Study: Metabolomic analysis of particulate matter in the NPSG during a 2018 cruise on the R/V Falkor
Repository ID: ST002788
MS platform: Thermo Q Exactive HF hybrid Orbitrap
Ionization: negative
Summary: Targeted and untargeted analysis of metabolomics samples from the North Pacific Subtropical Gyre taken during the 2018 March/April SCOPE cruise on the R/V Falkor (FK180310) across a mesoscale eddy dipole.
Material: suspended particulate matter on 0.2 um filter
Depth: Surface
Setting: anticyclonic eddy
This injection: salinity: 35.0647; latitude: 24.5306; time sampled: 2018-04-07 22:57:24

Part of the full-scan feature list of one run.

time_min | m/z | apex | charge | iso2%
21.17 | 99.019 | 2.3e5 | - | -
21.17 | 273.925 | 2.3e5 | - | -
21.17 | 697.280 | 2.3e5 | 2 | -
21.17 | 123.017 | 2.2e5 | - | -
21.17 | 166.061 | 2.1e5 | - | -
21.18 | 739.429 | 7.3e5 | - | -
21.18 | 674.800 | 6.4e5 | - | -
21.18 | 810.731 | 4.0e5 | - | -
21.18 | 460.900 | 3.9e5 | - | -
21.18 | 339.925 | 3.8e5 | - | -
21.18 | 860.715 | 3.6e5 | - | -
21.18 | 255.233 | 2.2e5 | - | -
21.18 | 304.902 | 1.9e5 | - | -
21.18 | 156.942 | 1.5e5 | - | -
21.20 | 277.925 | 6.2e5 | - | -
21.21 | 825.395 | 6.9e5 | - | -
21.21 | 788.089 | 4.5e5 | - | -
21.21 | 795.064 | 3.4e5 | - | -
21.21 | 895.368 | 2.8e5 | - | -
21.21 | 114.935 | 2.5e5 | - | -
21.21 | 283.264 | 2.3e5 | - | -
21.23 | 227.947 | 3.3e5 | - | -
21.23 | 418.898 | 3.0e5 | - | -
21.23 | 81.014 | 2.2e5 | - | -
21.24 | 168.972 | 7.9e5 | - | -
21.24 | 124.000 | 7.2e5 | - | -
21.24 | 717.446 | 6.5e5 | - | -
21.24 | 139.993 | 6.1e5 | - | -
21.24 | 843.382 | 6.0e5 | - | -
21.24 | 399.884 | 5.7e5 | - | -
21.24 | 750.262 | 3.3e5 | - | -
21.24 | 187.955 | 3.1e5 | - | -
21.24 | 484.871 | 2.6e5 | - | -
21.24 | 689.774 | 2.6e5 | - | -
21.24 | 112.984 | 2.4e5 | - | -
21.24 | 328.879 | 2.0e5 | - | -
21.24 | 262.908 | 2.0e5 | - | -
21.24 | 253.927 | 1.8e5 | - | -
21.26 | 719.430 | 6.5e5 | - | -
21.26 | 227.317 | 3.6e5 | - | -
